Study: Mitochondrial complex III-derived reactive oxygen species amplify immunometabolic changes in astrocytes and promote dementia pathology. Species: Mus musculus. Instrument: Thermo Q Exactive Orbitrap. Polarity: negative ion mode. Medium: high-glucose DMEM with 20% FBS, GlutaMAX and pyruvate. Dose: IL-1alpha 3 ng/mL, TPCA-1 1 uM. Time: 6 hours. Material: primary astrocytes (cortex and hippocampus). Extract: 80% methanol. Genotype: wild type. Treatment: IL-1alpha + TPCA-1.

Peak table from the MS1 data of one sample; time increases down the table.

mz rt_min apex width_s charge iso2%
118.051 13.41 3.3e5 260 - -
194.955 13.41 7.0e4 25 - -
782.983 13.41 6.6e4 14 - -
170.997 13.41 5.9e4 75 - -
226.003 13.41 3.9e4 7 - -
256.236 13.41 3.7e4 192 - -
398.885 13.41 3.5e4 20 - -
176.035 13.41 3.4e4 229 - -
140.072 13.41 3.0e4 34 - -
116.043 13.41 2.9e4 11 - -
176.943 13.41 2.8e4 22 - -
149.035 13.41 2.7e4 21 - -
113.024 13.43 4.0e5 258 - -
500.972 13.43 2.6e5 14 1 -
307.151 13.43 9.7e4 20 - -
114.056 13.43 7.9e4 299 - -
135.050 13.43 5.0e4 59 - -
142.026 13.43 3.4e4 91 - -
200.056 13.43 3.1e4 48 - -
262.057 13.43 3.0e4 26 - -
155.035 13.43 2.9e4 14 - -
746.893 13.43 2.8e4 19 - -
742.068 13.45 2.0e5 14 1 -
142.998 13.45 1.9e5 14 - -
232.046 13.45 7.6e4 14 - -
98.001 13.45 4.0e4 13 - -
159.102 13.45 2.4e4 13 - -
390.900 13.47 2.4e5 21 - -
99.009 13.47 2.3e5 34 - -
72.993 13.47 1.2e5 21 - -
194.939 13.47 1.0e5 18 - -
214.036 13.47 1.0e5 13 - -
125.044 13.47 9.5e4 300 - -
194.956 13.47 8.4e4 20 - -
255.913 13.47 7.3e4 29 - -
510.845 13.47 7.0e4 34 - -
198.893 13.47 6.8e4 41 - -
300.942 13.47 5.8e4 11 - -
137.940 13.47 5.1e4 21 - -
200.986 13.47 4.4e4 23 - -
171.041 13.47 3.4e4 16 - -
128.040 13.47 3.1e4 13 - -
414.846 13.49 2.7e5 20 - -
95.976 13.49 1.5e5 34 - -
135.945 13.49 1.4e5 24 - -
432.856 13.49 8.4e4 23 - -
275.088 13.49 8.1e4 13 - -
840.044 13.49 5.1e4 13 - -
428.856 13.49 4.6e4 24 - -
608.837 13.49 3.4e4 17 - -
72.009 13.49 3.3e4 93 - -
134.036 13.49 2.9e4 40 - -
620.930 13.49 2.5e4 6 - -
292.906 13.49 2.4e4 11 - -
512.822 13.51 2.8e5 23 - -
412.869 13.51 2.7e5 60 1 -
194.937 13.51 1.1e5 25 - -
510.860 13.51 9.6e4 23 - -
610.798 13.51 6.3e4 20 - -
176.928 13.51 3.4e4 18 - -
488.877 13.51 3.0e4 13 - -
450.838 13.51 2.5e4 9 - -
193.953 13.53 2.0e5 28 1 -
534.802 13.53 7.7e4 23 - -
173.009 13.53 6.0e4 14 - -
436.827 13.53 4.1e4 28 - -
332.890 13.53 3.0e4 15 - -
194.934 13.53 2.7e4 10 - -
199.007 13.53 2.5e4 6 - -
197.057 13.53 2.5e4 11 - -
195.051 13.53 2.4e4 9 - -
394.846 13.55 1.4e5 19 - -
532.841 13.55 9.6e4 20 - -
287.995 13.55 7.0e4 25 - -
354.838 13.55 6.0e4 26 - -
315.879 13.55 2.8e4 14 - -
360.876 13.55 2.6e4 17 - -
166.054 13.55 2.4e4 18 - -
236.902 13.58 2.5e5 26 - -
352.890 13.58 1.0e5 25 - -
625.186 13.58 5.5e4 15 - -
630.819 13.58 4.6e4 20 - -
632.781 13.58 4.4e4 17 - -
296.869 13.58 4.2e4 18 - -
162.041 13.58 2.8e4 35 - -
121.040 13.58 2.8e4 15 - -
554.823 13.58 2.6e4 10 - -
271.930 13.58 2.5e4 11 - -
130.014 13.58 2.5e4 64 - -
314.880 13.60 2.4e5 23 - -
273.013 13.60 2.0e5 11 - -
182.997 13.60 1.6e5 15 - -
458.852 13.60 6.9e4 28 - -
127.003 13.60 5.4e4 25 - -
256.910 13.60 4.6e4 29 - -
474.812 13.60 4.4e4 24 - -
370.989 13.60 4.2e4 10 - -
256.917 13.60 4.0e4 20 - -
132.868 13.60 3.2e4 42 - -
273.003 13.60 3.0e4 9 - -
332.979 13.60 2.6e4 6 - -
378.886 13.62 4.5e4 25 - -
344.038 13.62 4.1e4 18 - -
296.895 13.62 3.4e4 54 - -
456.846 13.62 3.1e4 18 - -
162.031 13.62 2.7e4 19 - -
176.020 13.62 2.5e4 8 - -
178.044 13.64 3.0e4 16 - -
374.847 13.64 2.8e4 8 - -
416.966 13.64 2.7e4 10 - -
179.020 13.64 2.4e4 13 - -
272.000 13.66 3.5e5 15 - -
369.976 13.66 1.3e5 15 - -
94.981 13.66 9.1e4 292 - -
261.073 13.66 6.1e4 15 - -
499.987 13.66 3.9e4 14 - -
342.929 13.68 3.5e5 24 - -
361.029 13.68 8.0e4 13 - -
476.958 13.68 3.7e4 25 - -
552.802 13.68 2.7e4 20 - -
402.010 13.70 3.9e5 15 1 -
445.016 13.70 1.0e5 14 - -
711.120 13.72 5.4e4 16 - -
611.183 13.72 3.7e4 9 - -
457.993 13.72 3.6e4 14 - -
202.072 13.74 1.5e5 34 - -
731.104 13.74 1.3e5 16 1 -
158.082 13.74 1.2e5 38 - -
228.051 13.74 9.7e4 27 - -
807.098 13.74 8.7e4 14 1 -
338.066 13.74 8.4e4 11 - -
634.130 13.74 5.1e4 15 - -
247.166 13.74 3.3e4 20 - -
121.040 13.74 3.1e4 24 - -
753.082 13.74 2.9e4 10 - -
215.033 13.74 2.8e4 59 - -
268.031 13.74 2.6e4 8 - -
374.555 13.77 6.6e4 19 - -
317.098 13.77 5.4e4 11 - -
97.041 13.77 5.4e4 293 - -
158.910 13.77 5.1e4 48 - -
927.055 13.77 3.5e4 14 - -
149.035 13.77 3.1e4 8 - -
829.080 13.79 9.1e4 15 1 -
905.074 13.79 4.0e4 14 - -
146.046 13.81 4.0e5 14 - -
190.035 13.81 2.4e5 13 - -
306.067 13.81 2.3e5 13 2 -
633.127 13.81 1.7e5 16 - -
205.035 13.81 1.6e5 15 - -
184.977 13.81 1.5e5 14 - -
797.137 13.81 6.4e4 10 - -
170.046 13.81 6.3e4 300 - -
184.974 13.81 5.5e4 18 - -
247.057 13.81 5.4e4 11 - -
114.936 13.81 4.8e4 45 - -
302.010 13.81 3.9e4 13 - -
507.139 13.81 3.5e4 9 - -
128.040 13.81 3.0e4 10 - -
851.059 13.81 2.7e4 14 - -
376.028 13.83 4.6e4 11 - -
492.069 13.83 4.1e4 19 - -
172.098 13.83 3.2e4 261 - -
180.030 13.83 2.8e4 18 - -
116.934 13.83 2.4e4 24 - -
432.054 13.85 2.1e5 16 1 -
281.969 13.85 1.9e5 20 - -
586.059 13.85 8.1e4 15 - -
96.009 13.85 7.3e4 295 - -
285.910 13.85 5.4e4 18 - -
447.000 13.85 4.6e4 10 - -
377.013 13.85 3.0e4 9 - -
319.007 13.85 2.8e4 13 - -
304.932 13.85 2.8e4 10 - -
394.924 13.87 2.1e5 13 - -
206.967 13.87 1.1e5 18 - -
290.948 13.87 8.3e4 22 - -
412.934 13.87 7.1e4 11 - -
340.968 13.87 5.1e4 11 - -
382.887 13.87 2.9e4 8 - -
306.908 13.89 3.6e5 22 - -
402.921 13.89 2.2e5 17 - -
261.007 13.89 1.5e5 22 - -
340.940 13.89 1.3e5 26 - -
378.964 13.89 8.9e4 10 - -
445.004 13.89 7.1e4 14 - -
154.975 13.89 6.0e4 19 - -
500.900 13.89 5.1e4 20 - -
554.123 13.89 4.1e4 13 - -
424.903 13.89 3.7e4 14 - -
376.010 13.89 3.3e4 19 - -
162.031 13.89 2.5e4 34 - -
141.056 13.89 2.5e4 14 - -
380.939 13.91 2.3e5 17 - -
288.959 13.91 1.7e5 23 - -
184.978 13.91 1.7e5 23 - -
282.954 13.91 9.2e4 14 - -
184.992 13.91 8.4e4 27 - -
366.936 13.91 6.1e4 21 - -
384.885 13.91 5.6e4 22 - -
184.996 13.91 5.1e4 24 - -
500.884 13.91 4.5e4 14 - -
502.860 13.91 3.9e4 18 - -
161.036 13.91 3.5e4 256 - -
184.919 13.91 3.2e4 15 - -
266.976 13.91 3.1e4 11 - -
339.086 13.91 2.9e4 12 - -
380.015 13.91 2.5e4 10 - -
377.968 13.91 2.4e4 6 - -
304.944 13.93 1.9e5 18 - -
404.885 13.93 1.6e5 22 - -
402.896 13.93 7.2e4 29 - -
287.963 13.93 5.2e4 21 - -
402.908 13.93 3.7e4 15 - -
128.030 13.93 3.3e4 216 - -
225.999 13.93 3.2e4 15 - -
128.031 13.93 2.4e4 27 - -
149.009 13.96 1.9e5 14 - -
118.998 13.96 1.1e5 17 - -
368.925 13.96 4.2e4 21 - -
522.881 13.96 3.0e4 14 - -
194.954 13.96 2.8e4 21 - -
626.125 13.98 8.0e4 13 - -
306.999 13.98 4.2e4 15 - -
354.838 13.98 3.4e4 23 - -
135.895 13.98 3.2e4 77 - -
632.780 13.98 3.1e4 18 - -
219.562 14.00 2.8e5 14 2 -
440.132 14.00 1.7e5 16 1 -
489.076 14.00 1.1e5 13 - -
538.109 14.00 9.0e4 16 - -
464.851 14.00 2.7e4 8 - -
401.060 14.02 1.9e5 13 1 -
236.023 14.02 1.4e5 12 - -
272.883 14.02 5.8e4 46 - -
96.987 14.02 2.4e4 19 - -
303.083 14.04 3.2e5 13 1 -
154.928 14.04 7.2e4 59 - -
285.073 14.04 6.7e4 13 - -
275.088 14.04 3.2e4 9 - -
404.053 14.06 7.7e4 54 - -
96.966 14.06 6.2e4 23 - -
414.858 14.06 5.8e4 54 - -
330.879 14.06 5.2e4 55 - -
238.910 14.06 3.1e4 23 - -
159.965 14.06 3.1e4 26 - -
432.856 14.06 2.8e4 25 - -
198.918 14.09 2.0e5 60 - -
336.887 14.09 1.9e5 29 - -
276.937 14.09 1.3e5 58 - -
121.040 14.09 3.2e4 17 - -
374.914 14.09 3.0e4 21 - -
232.046 14.09 2.9e4 12 - -
358.887 14.09 2.8e4 14 - -
640.140 14.11 2.2e5 12 1 -
588.075 14.11 1.5e5 14 1 -
209.030 14.11 1.1e5 22 - -
242.007 14.11 9.3e4 13 - -
136.891 14.11 8.7e4 73 - -
195.906 14.11 7.4e4 48 - -
165.040 14.11 7.2e4 16 - -
410.880 14.11 5.8e4 27 - -
176.944 14.11 4.6e4 25 - -
275.872 14.11 3.8e4 56 - -
335.879 14.11 3.2e4 17 - -
315.879 14.11 3.1e4 16 - -
256.917 14.11 3.0e4 17 - -
352.861 14.11 2.9e4 14 - -
128.040 14.11 2.8e4 13 - -
319.566 14.11 2.7e4 8 - -
192.911 14.11 2.7e4 30 - -
140.072 14.11 2.6e4 37 - -
179.020 14.11 2.4e4 9 - -
274.872 14.13 2.1e5 55 - -
394.846 14.13 1.1e5 20 - -
234.914 14.13 1.0e5 20 - -
454.838 14.13 7.6e4 31 - -
255.913 14.13 7.1e4 20 - -
532.825 14.13 5.9e4 29 - -
232.902 14.13 5.6e4 54 - -
352.849 14.13 3.9e4 54 - -
332.890 14.13 3.5e4 18 - -
436.839 14.13 3.3e4 22 - -
392.857 14.13 3.2e4 9 - -
179.035 14.13 3.0e4 240 - -
271.930 14.13 2.9e4 18 - -
396.854 14.13 2.7e4 21 - -
314.880 14.15 3.1e5 17 - -
252.924 14.15 1.7e5 20 - -
434.864 14.15 1.4e5 55 - -
298.931 14.15 9.1e4 31 - -
208.934 14.15 8.0e4 21 - -
356.861 14.15 7.3e4 25 - -
312.891 14.15 5.1e4 17 - -
330.901 14.15 4.8e4 17 - -
276.895 14.15 4.6e4 27 - -
272.924 14.15 4.4e4 18 - -
296.869 14.15 3.7e4 20 - -
476.821 14.15 3.7e4 22 - -
374.847 14.15 3.5e4 16 - -
308.057 14.15 3.1e4 54 - -
238.981 14.17 1.4e5 74 - -
387.045 14.17 1.0e5 12 - -
434.851 14.17 1.0e5 30 - -
175.946 14.17 5.7e4 20 - -
570.941 14.17 5.5e4 12 - -
260.963 14.17 4.9e4 27 - -
298.919 14.17 4.6e4 31 - -
475.060 14.17 3.5e4 9 - -
137.940 14.17 3.4e4 30 - -
228.981 14.17 2.7e4 14 - -
261.073 14.19 1.6e5 12 - -
450.981 14.19 1.5e5 12 - -
175.998 14.19 1.1e5 12 - -
271.057 14.19 1.1e5 10 - -
456.847 14.19 4.9e4 22 - -
396.895 14.19 4.4e4 30 - -
202.029 14.19 3.8e4 16 - -
374.986 14.19 3.6e4 9 - -
181.947 14.19 3.2e4 18 - -
258.926 14.19 3.2e4 31 - -
418.878 14.19 2.6e4 9 - -
552.803 14.19 2.5e4 21 - -
535.084 14.22 1.2e5 17 - -
280.909 14.22 5.0e4 27 - -
114.936 14.22 4.1e4 31 - -
472.963 14.22 3.9e4 10 - -
456.832 14.22 3.4e4 22 - -
210.931 14.22 3.3e4 17 - -
408.891 14.22 3.1e4 22 - -
260.975 14.24 7.9e4 27 - -
139.040 14.24 4.1e4 28 - -
181.062 14.24 2.7e4 18 - -
247.057 14.26 2.3e5 12 - -
205.035 14.26 1.5e5 17 - -
186.965 14.26 9.3e4 13 - -
457.050 14.26 9.2e4 9 - -
229.046 14.26 6.7e4 9 - -
166.966 14.26 3.9e4 14 - -
352.968 14.28 3.1e5 10 1 -
322.929 14.28 1.4e5 10 - -
228.921 14.28 5.9e4 12 - -
121.040 14.28 2.5e4 28 - -
362.929 14.28 2.5e4 5 - -
387.034 14.30 6.3e4 8 - -
535.585 14.30 6.1e4 17 - -
286.934 14.30 5.8e4 10 - -
263.958 14.30 5.8e4 10 - -
384.910 14.30 4.5e4 9 - -
156.936 14.30 4.5e4 13 - -
288.950 14.30 3.4e4 13 - -
210.972 14.30 2.9e4 10 - -
426.994 14.30 2.5e4 8 - -
128.040 14.30 2.5e4 8 - -
245.951 14.33 3.5e4 10 - -
246.949 14.33 3.1e4 10 - -
292.914 14.33 2.9e4 22 - -
394.924 14.35 1.6e5 10 - -
246.941 14.35 1.4e5 12 - -
376.913 14.35 6.8e4 10 - -
188.957 14.35 4.3e4 13 - -
96.955 14.35 4.0e4 18 - -
256.970 14.35 3.7e4 9 - -
349.938 14.35 3.5e4 10 - -
348.903 14.35 2.8e4 5 - -
130.039 14.35 2.7e4 57 - -
336.877 14.37 7.9e4 10 - -
624.888 14.37 7.4e4 23 - -
138.980 14.37 6.8e4 15 - -
96.966 14.37 5.2e4 16 - -
196.941 14.37 3.2e4 24 - -
148.964 14.39 2.0e5 13 - -
300.950 14.39 1.8e5 18 2 -
286.924 14.39 7.5e4 10 - -
147.020 14.39 6.7e4 278 - -
166.969 14.39 6.3e4 8 - -
135.031 14.39 6.0e4 86 - -
722.863 14.39 5.8e4 24 - -
586.933 14.39 5.5e4 19 - -
198.908 14.39 5.4e4 9 - -
773.196 14.39 4.3e4 19 - -
301.949 14.39 3.3e4 8 - -
344.877 14.39 3.0e4 14 - -
553.919 14.39 2.6e4 8 - -
442.017 14.41 1.8e5 18 - -
700.882 14.41 1.8e5 18 1 20
178.922 14.41 1.1e5 10 - -
246.932 14.41 9.4e4 13 - -
504.944 14.41 8.7e4 22 - -
354.974 14.41 5.9e4 11 - -
493.945 14.41 4.9e4 13 - -
306.899 14.41 4.6e4 14 - -
156.005 14.41 4.3e4 261 - -
253.462 14.41 3.8e4 18 - -
294.862 14.41 3.6e4 20 - -
163.015 14.41 3.2e4 211 - -
187.025 14.41 3.2e4 14 - -
121.041 14.41 3.0e4 23 - -
257.007 14.41 2.6e4 15 - -
134.036 14.41 2.5e4 42 - -
